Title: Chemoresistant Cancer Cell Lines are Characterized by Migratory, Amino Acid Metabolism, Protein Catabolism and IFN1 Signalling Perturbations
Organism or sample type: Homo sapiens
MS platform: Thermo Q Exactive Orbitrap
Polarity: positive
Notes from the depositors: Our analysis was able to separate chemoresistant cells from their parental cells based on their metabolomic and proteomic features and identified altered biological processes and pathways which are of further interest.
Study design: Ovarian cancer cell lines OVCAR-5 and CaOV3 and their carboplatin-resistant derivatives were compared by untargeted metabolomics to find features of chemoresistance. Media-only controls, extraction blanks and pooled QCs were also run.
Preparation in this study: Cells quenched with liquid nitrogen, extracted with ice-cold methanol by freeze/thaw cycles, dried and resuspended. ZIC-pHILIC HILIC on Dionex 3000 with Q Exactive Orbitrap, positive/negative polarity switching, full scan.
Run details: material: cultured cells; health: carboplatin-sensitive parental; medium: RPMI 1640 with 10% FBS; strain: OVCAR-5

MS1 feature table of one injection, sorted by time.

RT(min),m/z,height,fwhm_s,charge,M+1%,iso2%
9.29,148.061,1.1e6,18,-,-,-
9.29,152.022,8.5e5,8,-,-,-
9.29,702.494,8.0e5,5,-,-,-
9.29,103.951,6.5e5,75,-,-,-
9.31,394.879,3.1e6,10,-,-,-
9.31,175.987,2.9e6,11,-,-,-
9.31,486.293,2.2e6,14,1,31,-
9.31,398.876,2.0e6,12,-,-,-
9.31,279.131,1.7e6,9,-,-,-
9.31,309.944,1.4e6,11,-,-,-
9.31,462.349,1.2e6,30,2,75,-
9.31,128.953,1.0e6,28,-,-,-
9.31,483.812,9.4e5,12,-,-,-
9.31,347.136,8.3e5,6,-,-,-
9.31,213.123,7.0e5,23,-,-,-
9.31,355.223,6.6e5,13,-,-,-
9.31,225.131,5.8e5,21,-,-,-
9.33,136.048,3.6e6,14,-,-,-
9.33,340.240,2.0e6,9,-,-,-
9.33,104.959,1.1e6,9,-,-,-
9.33,291.028,8.1e5,10,-,-,-
9.33,147.027,7.7e5,63,-,-,-
9.34,144.961,3.4e6,16,-,-,-
9.34,174.022,2.6e6,19,-,-,-
9.34,158.118,2.3e6,13,-,-,-
9.34,114.100,2.0e6,15,-,-,-
9.34,485.811,1.7e6,12,-,-,-
9.34,146.959,1.6e6,15,-,-,-
9.34,215.139,1.5e6,23,-,-,-
9.34,487.809,1.3e6,12,-,-,-
9.34,339.141,1.2e6,12,-,-,-
9.34,220.016,9.0e5,11,-,-,-
9.34,86.071,8.2e5,14,-,-,-
9.34,153.859,7.0e5,37,-,-,-
9.34,374.749,6.4e5,14,-,-,-
9.36,114.077,3.6e6,7,-,-,-
9.37,123.964,2.6e6,82,-,-,-
9.37,238.915,1.7e6,78,-,-,-
9.37,145.031,9.3e5,8,-,-,-
9.37,701.492,8.3e5,34,-,-,-
9.37,114.091,7.3e5,11,-,-,-
9.39,166.980,8.0e5,40,-,-,-
9.39,249.185,6.1e5,5,-,-,-
9.42,162.985,1.9e6,57,-,-,-
9.42,121.958,1.4e6,52,-,-,-
9.42,146.996,1.1e6,11,-,-,-
9.45,178.086,3.6e6,15,-,-,-
9.45,192.069,3.3e6,12,-,-,-
9.45,131.962,9.3e5,96,-,-,-
9.45,190.108,6.8e5,5,-,-,-
9.46,144.966,3.6e6,12,-,-,-
9.46,114.080,2.0e6,4,-,-,-
9.46,146.964,1.6e6,10,-,-,-
9.46,226.082,1.2e6,15,-,-,-
9.46,233.955,8.2e5,7,-,-,-
9.46,212.130,7.7e5,5,-,-,-
9.46,235.953,6.8e5,5,-,-,-
9.46,236.073,6.7e5,18,-,-,-
9.46,146.027,6.5e5,7,-,-,-
9.46,315.159,6.4e5,8,-,-,-
9.46,356.279,6.3e5,22,-,-,-
9.46,146.081,6.1e5,8,-,-,-
9.48,235.080,1.0e6,49,-,-,-
9.48,151.097,5.9e5,5,-,-,-
9.49,298.114,2.7e6,15,1,17,-
9.49,196.884,1.9e6,90,-,-,-
9.49,215.035,1.4e6,22,-,-,-
9.49,330.124,1.0e6,31,-,-,-
9.49,289.118,8.3e5,22,-,-,-
9.49,246.876,7.1e5,12,-,-,-
9.51,445.165,1.9e6,14,-,-,-
9.51,244.014,1.7e6,15,-,-,-
9.51,242.881,1.4e6,13,-,-,-
9.51,142.069,9.6e5,14,-,-,-
9.52,175.119,1.1e6,28,-,-,-
9.54,250.051,2.7e6,30,-,-,-
9.54,276.144,7.2e5,16,-,-,-
9.54,217.033,5.9e5,8,-,-,-
9.55,328.096,7.9e5,20,-,-,-
9.57,294.155,3.6e6,19,-,-,-
9.57,166.074,1.2e6,10,-,-,-
9.58,761.587,7.9e5,16,-,-,-
9.58,332.947,7.8e5,19,-,-,-
9.58,478.147,6.5e5,9,-,-,-
9.58,114.091,6.1e5,32,-,-,-
9.60,166.063,1.3e6,5,-,-,-
9.60,145.031,1.1e6,11,-,-,-
9.60,231.134,6.4e5,5,-,-,-
9.61,269.035,3.0e6,15,-,-,-
9.61,214.100,1.8e6,46,-,-,-
9.61,378.177,1.6e6,10,-,-,-
9.61,246.043,1.1e6,18,-,-,-
9.61,787.601,1.1e6,19,1,60,-
9.61,263.070,9.7e5,15,-,-,-
9.61,732.552,7.9e5,9,-,-,-
9.61,111.081,7.3e5,14,-,-,-
9.61,107.049,6.5e5,13,-,-,-
9.63,331.165,1.9e6,10,-,-,-
9.63,188.068,1.7e6,13,-,-,-
9.63,210.050,1.6e6,19,-,-,-
9.63,212.074,1.4e6,35,-,-,-
9.63,166.105,1.3e6,11,-,-,-
9.63,212.079,9.8e5,6,-,-,-
9.63,758.567,9.0e5,16,-,-,-
9.63,193.095,8.8e5,35,-,-,-
9.63,341.192,7.4e5,9,-,-,-
9.63,351.251,6.6e5,8,-,-,-
9.64,175.110,1.9e6,14,-,-,-
9.64,207.113,7.7e5,16,-,-,-
9.64,325.053,6.7e5,18,-,-,-
9.64,91.054,6.3e5,15,-,-,-
9.66,146.968,1.9e6,156,-,-,-
9.66,167.084,1.4e6,11,-,-,-
9.66,746.605,1.0e6,18,-,-,-
9.67,144.960,3.6e6,6,-,-,-
9.67,355.150,2.6e6,11,-,-,-
9.67,303.071,2.5e6,14,-,-,-
9.67,118.065,2.0e6,14,-,-,-
9.67,149.060,1.7e6,15,-,-,-
9.67,212.054,1.7e6,15,-,-,-
9.67,146.957,1.5e6,14,-,-,-
9.67,212.129,1.2e6,5,-,-,-
9.67,212.116,1.1e6,42,-,-,-
9.67,332.169,8.1e5,10,-,-,-
9.69,103.054,1.8e6,15,-,-,-
9.69,145.027,1.6e6,66,-,-,-
9.69,387.201,1.1e6,12,-,-,-
9.70,232.190,6.4e5,5,-,-,-
9.72,271.033,1.4e6,15,-,-,-
9.72,131.162,1.2e6,42,-,-,-
9.72,120.066,1.1e6,15,-,-,-
9.73,144.963,3.2e6,9,-,-,-
9.73,144.937,1.7e6,32,-,-,-
9.73,131.049,1.5e6,15,-,-,-
9.73,146.961,1.4e6,9,-,-,-
9.73,166.063,1.1e6,7,-,-,-
9.73,149.023,9.9e5,49,-,-,-
9.73,146.933,7.5e5,93,-,-,-
9.73,480.162,7.1e5,13,-,-,-
9.75,145.005,3.3e6,11,-,-,-
9.75,147.003,1.4e6,9,-,-,-
9.75,166.115,9.7e5,8,-,-,-
9.75,374.749,7.1e5,10,-,-,-
9.76,184.118,1.3e6,10,-,-,-
9.76,103.952,5.6e5,20,-,-,-
9.78,212.897,1.2e6,67,-,-,-
9.78,219.002,9.6e5,14,-,-,-
9.78,147.027,7.5e5,28,-,-,-
9.78,269.124,6.2e5,8,-,-,-
9.78,92.058,5.9e5,56,-,-,-
9.79,244.878,1.6e6,16,-,-,-
9.79,235.689,7.6e5,17,-,-,-
9.81,146.993,1.9e6,50,-,-,-
9.81,146.999,1.2e6,6,-,-,-
9.81,189.074,1.2e6,8,-,-,-
9.81,413.288,9.5e5,15,-,-,-
9.81,269.074,9.4e5,11,-,-,-
9.81,259.025,6.7e5,10,-,-,-
9.82,145.979,3.9e6,184,-,-,-
9.82,217.003,2.5e6,15,-,-,-
9.82,147.978,2.1e6,173,-,-,-
9.82,144.957,1.5e6,6,-,-,-
9.82,156.077,1.3e6,25,-,-,-
9.82,295.129,1.0e6,16,-,-,-
9.82,236.073,6.9e5,17,-,-,-
9.82,218.092,6.1e5,7,-,-,-
9.84,276.728,1.4e6,21,-,-,-
9.84,300.204,1.1e6,27,-,-,-
9.84,246.876,8.6e5,7,-,-,-
9.84,761.585,6.3e5,9,-,-,-
9.84,343.305,6.2e5,6,-,-,-
9.87,144.973,3.4e6,64,-,-,-
9.87,146.968,1.7e6,26,-,-,-
9.87,139.050,7.7e5,5,-,-,-
9.87,701.493,7.5e5,8,-,-,-
9.87,233.891,7.4e5,6,-,-,-
9.87,123.955,6.1e5,11,-,-,-
9.88,190.108,7.2e5,15,-,-,-
9.88,279.159,7.1e5,13,-,-,-
9.88,147.026,6.2e5,17,-,-,-
9.90,104.071,3.1e6,38,-,-,-
9.90,146.027,1.2e6,22,-,-,-
9.90,167.037,9.4e5,13,-,-,-
9.90,116.071,8.6e5,4,-,-,-
9.90,244.264,8.1e5,19,-,-,-
9.90,239.139,6.7e5,11,-,-,-
9.92,158.081,3.1e6,10,-,-,-
9.92,227.114,7.7e5,22,-,-,-
9.93,137.046,1.1e6,11,-,-,-
9.93,229.181,6.6e5,19,-,-,-
9.93,88.076,6.0e5,6,-,-,-
9.95,176.092,1.2e6,16,-,-,-
9.95,385.101,5.8e5,8,-,-,-
9.96,164.038,1.8e6,16,-,-,-
9.96,145.008,8.5e5,10,-,-,-
9.96,150.112,6.8e5,10,-,-,-
9.98,130.060,1.2e6,9,-,-,-
9.98,120.982,5.9e5,14,-,-,-
10.01,148.097,3.9e6,16,-,-,-
10.01,148.061,2.1e6,22,-,-,-
